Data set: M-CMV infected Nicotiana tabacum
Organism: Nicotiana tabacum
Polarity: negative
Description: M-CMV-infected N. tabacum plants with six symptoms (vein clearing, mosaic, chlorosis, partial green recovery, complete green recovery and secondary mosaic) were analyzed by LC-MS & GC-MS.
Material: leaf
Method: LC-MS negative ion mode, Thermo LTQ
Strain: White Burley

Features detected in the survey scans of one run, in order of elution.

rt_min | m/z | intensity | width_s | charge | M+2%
5.69 | 139.1 | 1.7e3 | 3 | - | -
5.69 | 591.6 | 1.5e3 | 4 | - | -
5.69 | 803.0 | 1.4e3 | 5 | - | -
5.69 | 154.1 | 1.2e3 | 4 | - | -
5.69 | 866.7 | 1.2e3 | 3 | - | -
5.69 | 848.7 | 9.9e2 | 4 | - | -
5.69 | 94.0 | 9.7e2 | 3 | - | -
5.70 | 415.5 | 3.9e3 | 4 | - | -
5.70 | 709.2 | 2.4e3 | 4 | - | -
5.70 | 969.3 | 2.0e3 | 4 | - | -
5.70 | 90.0 | 1.7e3 | 3 | - | -
5.70 | 747.1 | 1.6e3 | 2 | - | -
5.70 | 87.9 | 1.6e3 | 3 | - | -
5.70 | 479.7 | 1.5e3 | 8 | - | -
5.70 | 803.8 | 1.3e3 | 6 | - | -
5.70 | 849.7 | 1.2e3 | 5 | - | -
5.70 | 640.4 | 1.2e3 | 3 | - | -
5.70 | 613.4 | 1.1e3 | 5 | - | -
5.70 | 947.7 | 1.0e3 | 6 | - | -
5.70 | 231.3 | 9.7e2 | 3 | - | -
5.70 | 796.7 | 4.3e3 | 11 | - | -
5.70 | 810.7 | 2.5e3 | 6 | - | -
5.70 | 885.8 | 2.4e3 | 6 | 1 | -
5.70 | 842.3 | 1.5e3 | 2 | - | -
5.70 | 633.7 | 1.2e3 | 4 | - | -
5.71 | 343.5 | 3.0e3 | 3 | - | -
5.71 | 809.8 | 2.7e3 | 4 | - | -
5.71 | 796.3 | 2.5e3 | 3 | - | -
5.71 | 967.6 | 2.3e3 | 3 | - | -
5.71 | 974.7 | 1.5e3 | 6 | - | -
5.71 | 984.4 | 1.4e3 | 4 | - | -
5.71 | 421.7 | 1.0e3 | 8 | - | -
5.71 | 973.8 | 9.7e2 | 3 | - | -
5.72 | 837.4 | 4.3e3 | 6 | - | -
5.72 | 822.7 | 4.2e3 | 2 | 1 | -
5.72 | 236.3 | 2.4e3 | 5 | - | -
5.72 | 352.6 | 2.2e3 | 3 | - | -
5.72 | 541.5 | 2.0e3 | 7 | - | -
5.72 | 443.6 | 1.6e3 | 3 | - | -
5.72 | 120.1 | 1.1e3 | 3 | - | -
5.72 | 619.0 | 7.7e2 | 3 | - | -
5.72 | 649.6 | 4.3e3 | 3 | - | -
5.72 | 365.5 | 3.8e3 | 2 | - | -
5.72 | 264.4 | 2.1e3 | 4 | - | -
5.72 | 136.0 | 1.9e3 | 4 | - | -
5.72 | 505.5 | 1.8e3 | 16 | - | -
5.72 | 593.5 | 8.9e2 | 3 | - | -
5.73 | 416.7 | 3.6e3 | 3 | - | -
5.73 | 854.1 | 3.4e3 | 3 | - | -
5.73 | 741.7 | 2.8e3 | 2 | - | -
5.73 | 980.6 | 2.3e3 | 3 | - | -
5.73 | 363.4 | 2.1e3 | 2 | - | -
5.73 | 878.8 | 1.8e3 | 4 | - | -
5.73 | 883.5 | 1.6e3 | 10 | - | -
5.73 | 480.6 | 1.5e3 | 2 | - | -
5.73 | 150.1 | 1.5e3 | 19 | - | -
5.73 | 929.7 | 1.4e3 | 4 | 1 | -
5.73 | 506.3 | 1.1e3 | 3 | - | -
5.73 | 439.7 | 9.3e2 | 5 | - | -
5.74 | 780.4 | 4.4e3 | 10 | - | -
5.74 | 972.7 | 3.0e3 | 7 | - | -
5.74 | 911.3 | 2.4e3 | 2 | - | -
5.74 | 840.1 | 1.9e3 | 3 | - | -
5.74 | 729.8 | 1.9e3 | 3 | - | -
5.74 | 871.0 | 1.8e3 | 4 | - | -
5.74 | 769.6 | 1.8e3 | 4 | - | -
5.74 | 771.4 | 1.6e3 | 4 | - | -
5.74 | 989.8 | 1.2e3 | 5 | - | -
5.74 | 411.5 | 1.2e3 | 5 | - | -
5.75 | 846.8 | 3.3e3 | 10 | - | -
5.75 | 714.4 | 2.8e3 | 3 | - | -
5.75 | 537.5 | 2.7e3 | 21 | - | -
5.75 | 407.1 | 2.5e3 | 3 | - | -
5.75 | 921.5 | 2.4e3 | 8 | - | -
5.75 | 862.5 | 2.2e3 | 2 | - | -
5.75 | 872.6 | 2.0e3 | 3 | - | -
5.75 | 985.6 | 1.6e3 | 9 | - | -
5.75 | 891.7 | 1.5e3 | 8 | - | -
5.75 | 478.6 | 1.4e3 | 5 | - | -
5.75 | 278.4 | 1.3e3 | 2 | - | -
5.75 | 494.5 | 1.3e3 | 2 | - | -
5.75 | 913.8 | 1.2e3 | 3 | - | -
5.75 | 977.9 | 1.1e3 | 5 | - | -
5.75 | 308.5 | 4.0e3 | 2 | - | -
5.75 | 602.4 | 3.9e3 | 2 | 1 | -
5.75 | 367.3 | 2.6e3 | 2 | - | -
5.75 | 539.7 | 2.5e3 | 2 | - | -
5.75 | 870.6 | 2.4e3 | 6 | 1 | -
5.75 | 614.8 | 2.3e3 | 3 | - | -
5.75 | 838.5 | 2.3e3 | 6 | - | -
5.75 | 188.2 | 2.0e3 | 21 | - | -
5.75 | 825.7 | 1.7e3 | 3 | - | -
5.75 | 85.0 | 1.7e3 | 4 | - | -
5.75 | 754.5 | 1.5e3 | 3 | - | -
5.75 | 611.5 | 1.4e3 | 4 | - | -
5.76 | 687.4 | 4.5e3 | 2 | - | -
5.76 | 233.3 | 3.6e3 | 5 | - | -
5.76 | 616.4 | 3.5e3 | 3 | - | -
5.76 | 569.3 | 2.9e3 | 1 | - | -
5.76 | 797.6 | 2.3e3 | 16 | 1 | -
5.76 | 683.0 | 1.6e3 | 3 | - | -
5.76 | 451.6 | 1.6e3 | 7 | - | -
5.76 | 901.4 | 1.4e3 | 3 | - | -
5.76 | 542.4 | 1.3e3 | 4 | - | -
5.76 | 995.6 | 1.2e3 | 4 | - | -
5.76 | 932.6 | 1.1e3 | 7 | - | -
5.77 | 381.2 | 3.7e3 | 3 | - | -
5.77 | 840.4 | 2.6e3 | 2 | - | -
5.77 | 863.7 | 2.5e3 | 3 | - | -
5.77 | 181.1 | 2.1e3 | 5 | - | -
5.77 | 696.5 | 2.1e3 | 5 | - | -
5.77 | 664.0 | 2.0e3 | 3 | - | -
5.77 | 361.5 | 1.3e3 | 5 | - | -
5.77 | 900.3 | 1.2e3 | 4 | - | -
5.77 | 943.5 | 3.9e3 | 15 | 1 | -
5.77 | 708.9 | 2.0e3 | 2 | - | -
5.77 | 368.4 | 1.7e3 | 4 | - | -
5.77 | 436.6 | 1.7e3 | 4 | - | -
5.77 | 597.5 | 1.5e3 | 3 | - | -
5.77 | 201.3 | 1.2e3 | 3 | - | -
5.78 | 623.7 | 2.7e3 | 3 | - | -
5.78 | 354.4 | 2.1e3 | 8 | - | -
5.78 | 383.5 | 1.8e3 | 5 | - | -
5.78 | 739.7 | 1.2e3 | 4 | - | -
5.78 | 385.5 | 1.0e3 | 5 | - | -
5.79 | 372.6 | 2.1e3 | 4 | - | -
5.79 | 841.4 | 2.1e3 | 6 | - | -
5.79 | 933.5 | 1.9e3 | 6 | - | -
5.79 | 232.1 | 1.9e3 | 4 | - | -
5.79 | 755.6 | 1.8e3 | 4 | - | -
5.79 | 116.1 | 1.7e3 | 6 | - | -
5.79 | 307.4 | 1.5e3 | 6 | - | -
5.79 | 415.2 | 1.5e3 | 2 | - | -
5.79 | 545.7 | 1.5e3 | 4 | - | -
5.79 | 683.3 | 1.2e3 | 5 | - | -
5.79 | 435.5 | 1.2e3 | 21 | - | -
5.79 | 118.1 | 1.0e3 | 9 | - | -
5.79 | 421.4 | 1.0e3 | 3 | - | -
5.80 | 814.8 | 4.0e3 | 8 | - | -
5.80 | 187.2 | 3.5e3 | 5 | - | -
5.80 | 702.6 | 2.9e3 | 2 | - | -
5.80 | 259.4 | 2.6e3 | 1 | - | -
5.80 | 983.4 | 2.4e3 | 7 | - | -
5.80 | 223.1 | 1.9e3 | 2 | - | -
5.80 | 822.7 | 1.9e3 | 5 | - | -
5.80 | 740.7 | 1.8e3 | 4 | - | -
5.80 | 443.4 | 1.1e3 | 4 | - | -
5.80 | 842.5 | 4.4e3 | 9 | - | -
5.80 | 864.5 | 3.7e3 | 4 | - | -
5.80 | 952.8 | 2.6e3 | 3 | - | -
5.80 | 694.9 | 2.3e3 | 2 | - | -
5.80 | 497.6 | 1.2e3 | 3 | - | -
5.80 | 968.0 | 1.2e3 | 5 | - | -
5.80 | 912.5 | 1.1e3 | 3 | - | -
5.80 | 892.9 | 1.0e3 | 7 | - | -
5.80 | 494.8 | 9.9e2 | 2 | - | -
5.80 | 231.3 | 9.1e2 | 4 | - | -
5.81 | 994.8 | 3.1e3 | 5 | - | -
5.81 | 953.8 | 2.8e3 | 4 | - | -
5.81 | 801.7 | 2.4e3 | 4 | - | -
5.81 | 709.8 | 2.2e3 | 6 | - | -
5.81 | 959.5 | 2.0e3 | 4 | - | -
5.81 | 741.6 | 1.7e3 | 4 | - | -
5.81 | 280.5 | 1.5e3 | 4 | - | -
5.81 | 945.8 | 1.5e3 | 8 | 1 | -
5.81 | 894.6 | 1.1e3 | 3 | - | -
5.81 | 462.6 | 1.0e3 | 3 | - | -
5.82 | 106.3 | 3.6e3 | 5 | - | -
5.82 | 669.2 | 2.8e3 | 3 | - | -
5.82 | 780.5 | 2.7e3 | 7 | - | -
5.82 | 803.5 | 2.5e3 | 4 | - | -
5.82 | 824.7 | 2.4e3 | 6 | - | -
5.82 | 858.2 | 2.3e3 | 6 | - | -
5.82 | 449.5 | 1.9e3 | 3 | - | -
5.82 | 730.9 | 1.6e3 | 3 | - | -
5.82 | 906.5 | 1.3e3 | 4 | - | -
5.82 | 100.1 | 1.2e3 | 7 | - | -
5.82 | 948.2 | 8.7e2 | 3 | - | -
5.83 | 808.8 | 4.2e3 | 4 | - | -
5.83 | 862.9 | 2.8e3 | 6 | - | -
5.83 | 754.5 | 2.5e3 | 3 | - | -
5.83 | 633.4 | 2.5e3 | 1 | - | -
5.83 | 840.2 | 2.4e3 | 4 | - | -
5.83 | 829.0 | 2.3e3 | 3 | - | -
5.83 | 907.6 | 1.9e3 | 3 | - | -
5.83 | 768.7 | 1.7e3 | 5 | - | -
5.83 | 999.7 | 1.0e3 | 4 | - | -
5.83 | 943.2 | 4.0e3 | 4 | - | -
5.83 | 691.6 | 3.7e3 | 3 | - | -
5.83 | 739.6 | 3.1e3 | 2 | - | -
5.83 | 613.6 | 2.7e3 | 3 | - | -
5.83 | 705.4 | 2.4e3 | 6 | - | -
5.83 | 465.6 | 2.2e3 | 4 | - | -
5.83 | 523.6 | 2.1e3 | 3 | - | -
5.83 | 742.7 | 2.1e3 | 3 | - | -
5.83 | 699.6 | 2.0e3 | 6 | - | -
5.83 | 676.8 | 1.9e3 | 3 | - | -
5.83 | 668.2 | 1.7e3 | 2 | - | -
5.83 | 800.6 | 1.4e3 | 4 | - | -
5.83 | 664.7 | 1.4e3 | 4 | - | -
5.83 | 570.0 | 1.0e3 | 3 | - | -
5.83 | 200.3 | 8.4e2 | 2 | - | -
5.83 | 893.6 | 8.3e2 | 3 | - | -
5.84 | 783.5 | 4.0e3 | 2 | - | -
5.84 | 431.6 | 3.7e3 | 3 | - | -
5.84 | 810.3 | 3.3e3 | 3 | - | -
5.84 | 416.8 | 3.3e3 | 3 | - | -
5.84 | 477.5 | 3.1e3 | 4 | - | -
5.84 | 598.9 | 3.0e3 | 5 | - | -
5.84 | 913.5 | 2.8e3 | 4 | - | -
5.84 | 848.7 | 2.7e3 | 4 | - | -
5.84 | 857.9 | 2.6e3 | 4 | - | -
5.84 | 381.5 | 2.4e3 | 4 | 1 | -
5.84 | 825.7 | 2.1e3 | 3 | - | -
5.84 | 265.4 | 2.1e3 | 4 | - | -
5.84 | 879.2 | 2.1e3 | 6 | - | -
5.84 | 335.5 | 1.7e3 | 3 | - | -
5.84 | 961.0 | 1.5e3 | 5 | - | -
5.84 | 215.2 | 1.4e3 | 1 | - | -
5.84 | 391.3 | 1.1e3 | 5 | - | -
5.84 | 363.4 | 6.7e2 | 3 | - | -
5.84 | 292.3 | 5.9e2 | 3 | - | -
5.85 | 369.5 | 3.7e3 | 5 | - | -
5.85 | 653.7 | 3.4e3 | 3 | - | -
5.85 | 734.8 | 3.1e3 | 3 | - | -
5.85 | 370.7 | 2.5e3 | 3 | - | -
5.85 | 429.3 | 2.4e3 | 2 | - | -
5.85 | 461.6 | 2.2e3 | 12 | - | -
5.85 | 153.1 | 2.0e3 | 5 | - | -
5.85 | 170.2 | 1.6e3 | 19 | - | -
5.85 | 784.9 | 1.6e3 | 4 | - | -
5.85 | 889.5 | 1.5e3 | 8 | - | -
5.85 | 326.7 | 1.5e3 | 9 | - | -
5.85 | 257.6 | 1.4e3 | 4 | - | -
5.85 | 415.4 | 1.3e3 | 7 | - | -
5.85 | 550.8 | 1.2e3 | 6 | - | -
5.86 | 828.3 | 4.4e3 | 2 | - | -
5.86 | 850.7 | 3.1e3 | 4 | 1 | -
5.86 | 389.1 | 3.0e3 | 14 | - | -
5.86 | 806.7 | 2.7e3 | 4 | - | -
5.86 | 876.9 | 2.7e3 | 4 | - | -
5.86 | 865.2 | 2.2e3 | 2 | - | -
5.86 | 361.4 | 1.5e3 | 4 | - | -
5.86 | 154.2 | 7.0e2 | 3 | - | -
5.86 | 425.5 | 2.6e3 | 8 | - | -
5.86 | 826.5 | 2.3e3 | 6 | - | -
5.86 | 684.9 | 1.8e3 | 3 | - | -
5.86 | 538.7 | 1.5e3 | 8 | - | -
5.86 | 421.1 | 1.4e3 | 2 | - | -
5.86 | 390.3 | 1.3e3 | 9 | - | -
5.87 | 781.5 | 4.1e3 | 6 | 1 | -
5.87 | 767.5 | 4.1e3 | 5 | - | -
5.87 | 869.5 | 4.0e3 | 2 | - | -
5.87 | 111.1 | 3.1e3 | 4 | - | -
5.87 | 858.8 | 1.8e3 | 4 | - | -
5.87 | 349.4 | 1.3e3 | 5 | - | -
5.87 | 990.3 | 1.3e3 | 5 | - | -
5.87 | 627.6 | 9.4e2 | 6 | - | -
5.87 | 974.0 | 9.4e2 | 5 | - | -
5.88 | 909.0 | 2.5e3 | 2 | - | -
5.88 | 701.8 | 2.4e3 | 9 | - | -
5.88 | 536.7 | 2.2e3 | 8 | - | -
5.88 | 387.5 | 1.7e3 | 4 | - | -
5.88 | 434.5 | 1.6e3 | 6 | - | -
5.88 | 808.6 | 4.5e3 | 2 | 1 | -
5.88 | 828.9 | 3.6e3 | 3 | - | -
5.88 | 537.3 | 2.9e3 | 3 | - | -
5.88 | 322.4 | 2.7e3 | 2 | - | -
5.88 | 168.2 | 1.9e3 | 9 | - | -
5.88 | 726.8 | 1.9e3 | 3 | - | -
5.88 | 250.3 | 1.6e3 | 9 | - | -
5.88 | 609.4 | 1.1e3 | 3 | - | -
5.89 | 372.8 | 4.5e3 | 8 | - | -
5.89 | 383.6 | 3.9e3 | 2 | 1 | -
5.89 | 809.2 | 3.2e3 | 4 | - | -
5.89 | 768.5 | 2.3e3 | 5 | 1 | -
5.89 | 682.8 | 2.0e3 | 4 | 1 | -
5.89 | 633.4 | 1.7e3 | 7 | - | -
5.89 | 385.4 | 1.6e3 | 3 | - | -
5.89 | 175.1 | 1.6e3 | 11 | - | -
5.89 | 474.6 | 1.5e3 | 9 | - | -
5.89 | 705.9 | 1.3e3 | 3 | - | -
5.89 | 497.5 | 9.5e2 | 3 | - | -
5.89 | 610.7 | 9.0e2 | 3 | - | -
5.90 | 475.6 | 4.4e3 | 9 | - | -
5.90 | 725.7 | 2.5e3 | 8 | - | -
5.90 | 971.7 | 2.5e3 | 8 | - | -
5.90 | 650.9 | 2.4e3 | 2 | - | -
5.90 | 810.6 | 2.3e3 | 4 | - | -
5.90 | 827.1 | 1.9e3 | 3 | - | -
5.90 | 755.5 | 1.8e3 | 7 | 1 | -
5.90 | 323.4 | 1.7e3 | 6 | - | -
5.90 | 859.6 | 1.7e3 | 3 | - | -
5.90 | 486.3 | 1.6e3 | 4 | - | -
5.90 | 881.5 | 1.6e3 | 4 | - | -
5.90 | 690.8 | 1.5e3 | 5 | - | -
5.90 | 625.0 | 1.5e3 | 7 | - | -
5.90 | 639.4 | 1.2e3 | 4 | - | -
5.90 | 507.6 | 1.2e3 | 4 | - | -
5.90 | 770.7 | 1.1e3 | 5 | - | -
5.90 | 303.4 | 1.1e3 | 4 | - | -
5.90 | 215.2 | 1.1e3 | 4 | - | -
5.90 | 132.1 | 8.7e2 | 6 | - | -
5.91 | 437.5 | 3.1e3 | 8 | - | -
5.91 | 969.6 | 2.7e3 | 4 | 1 | -
5.91 | 411.6 | 2.6e3 | 4 | - | -
5.91 | 604.7 | 2.6e3 | 4 | 1 | -
5.91 | 520.6 | 1.5e3 | 11 | - | -
5.91 | 956.5 | 1.4e3 | 3 | - | -
5.91 | 337.5 | 1.1e3 | 4 | - | -
5.91 | 668.8 | 2.1e3 | 7 | - | -
5.91 | 931.4 | 2.0e3 | 3 | 1 | -
5.91 | 864.6 | 1.9e3 | 5 | - | -
5.91 | 438.6 | 1.7e3 | 4 | - | -
5.91 | 882.6 | 1.6e3 | 4 | - | -
5.91 | 535.7 | 1.5e3 | 5 | - | -
5.91 | 905.7 | 1.3e3 | 4 | - | -
5.91 | 116.1 | 1.2e3 | 5 | - | -
5.91 | 996.8 | 9.2e2 | 4 | - | -
5.91 | 301.3 | 8.7e2 | 3 | - | -
5.92 | 911.5 | 3.1e3 | 5 | - | -
5.92 | 555.7 | 2.5e3 | 4 | - | -
5.92 | 545.6 | 2.0e3 | 5 | - | -
5.92 | 873.0 | 2.0e3 | 4 | - | -
5.92 | 383.0 | 1.8e3 | 4 | - | -
5.92 | 226.3 | 1.6e3 | 6 | - | -
5.92 | 827.6 | 1.5e3 | 2 | - | -
5.92 | 625.5 | 1.4e3 | 4 | - | -
5.92 | 197.2 | 9.3e2 | 13 | - | -
5.92 | 870.9 | 9.1e2 | 4 | - | -
5.93 | 936.6 | 2.8e3 | 2 | - | -
5.93 | 355.2 | 2.8e3 | 3 | - | -
5.93 | 709.0 | 2.3e3 | 4 | - | -
5.93 | 354.2 | 1.9e3 | 3 | - | -
5.93 | 967.6 | 1.6e3 | 7 | - | -
5.93 | 299.4 | 1.4e3 | 7 | - | -
5.93 | 439.5 | 1.4e3 | 2 | - | -
5.93 | 693.9 | 1.4e3 | 4 | - | -
5.93 | 228.5 | 1.4e3 | 5 | - | -
5.93 | 740.8 | 1.3e3 | 9 | - | -
5.93 | 727.7 | 1.3e3 | 15 | - | -
5.93 | 421.4 | 1.2e3 | 4 | - | -
5.93 | 892.7 | 1.1e3 | 3 | - | -
5.93 | 979.8 | 7.5e2 | 5 | - | -
5.94 | 711.9 | 2.6e3 | 3 | - | -
5.94 | 693.4 | 1.7e3 | 4 | - | -
5.94 | 528.7 | 1.6e3 | 4 | - | -
5.94 | 921.1 | 1.4e3 | 5 | - | -
5.94 | 214.3 | 1.2e3 | 5 | - | -
5.94 | 453.5 | 1.1e3 | 3 | - | -
5.94 | 663.8 | 1.1e3 | 4 | - | -
5.94 | 521.6 | 9.5e2 | 2 | - | -
5.94 | 317.6 | 3.1e3 | 16 | - | -
5.94 | 494.6 | 2.8e3 | 2 | - | -
5.94 | 495.5 | 2.0e3 | 14 | - | -
5.94 | 338.7 | 2.0e3 | 5 | - | -
5.94 | 160.1 | 1.0e3 | 5 | - | -
5.94 | 621.3 | 1.0e3 | 5 | - | -
5.95 | 920.5 | 2.2e3 | 5 | - | -
5.95 | 694.9 | 1.5e3 | 7 | - | -
5.95 | 967.0 | 1.5e3 | 3 | - | -
5.95 | 313.4 | 1.3e3 | 5 | - | -
5.95 | 609.0 | 9.7e2 | 4 | - | -
5.96 | 859.4 | 3.0e3 | 3 | - | -
5.96 | 935.1 | 2.3e3 | 3 | - | -
5.96 | 449.5 | 1.1e3 | 3 | - | -
5.97 | 406.5 | 3.6e3 | 17 | - | -
5.97 | 491.3 | 2.5e3 | 2 | - | -
5.97 | 597.6 | 2.3e3 | 12 | - | -
5.97 | 853.5 | 2.3e3 | 3 | 1 | -
5.97 | 901.1 | 1.7e3 | 12 | - | -
5.97 | 858.9 | 1.7e3 | 4 | - | -
5.97 | 267.2 | 1.3e3 | 2 | - | -
5.97 | 629.7 | 1.0e3 | 4 | - | -
5.97 | 889.7 | 1.0e3 | 3 | - | -
5.97 | 631.0 | 3.8e3 | 2 | - | -
5.97 | 106.3 | 2.5e3 | 6 | - | -
5.97 | 192.9 | 1.3e3 | 2 | - | -
5.97 | 798.7 | 1.2e3 | 3 | - | -
5.98 | 562.8 | 2.6e3 | 10 | - | -
5.98 | 891.8 | 1.3e3 | 4 | - | -
5.98 | 901.8 | 1.2e3 | 8 | - | -
5.99 | 90.0 | 2.5e3 | 18 | - | -
5.99 | 182.4 | 1.9e3 | 3 | - | -
5.99 | 596.6 | 1.5e3 | 10 | - | -
5.99 | 947.3 | 1.3e3 | 1 | - | -
5.99 | 811.4 | 1.2e3 | 5 | - | -
5.99 | 848.9 | 9.4e2 | 6 | - | -
5.99 | 685.6 | 9.1e2 | 4 | - | -
5.99 | 244.2 | 8.8e2 | 5 | - | -
6.00 | 575.5 | 4.2e3 | 6 | - | -
6.00 | 888.9 | 1.7e3 | 2 | - | -
6.00 | 498.5 | 1.2e3 | 2 | - | -
6.00 | 886.5 | 1.2e3 | 5 | - | -
6.00 | 547.7 | 1.1e3 | 3 | - | -
6.00 | 644.5 | 1.0e3 | 4 | - | -
6.00 | 583.0 | 9.2e2 | 6 | - | -
6.00 | 739.8 | 8.4e2 | 6 | - | -
6.00 | 241.3 | 3.9e3 | 4 | - | -
6.00 | 431.4 | 3.2e3 | 3 | - | -
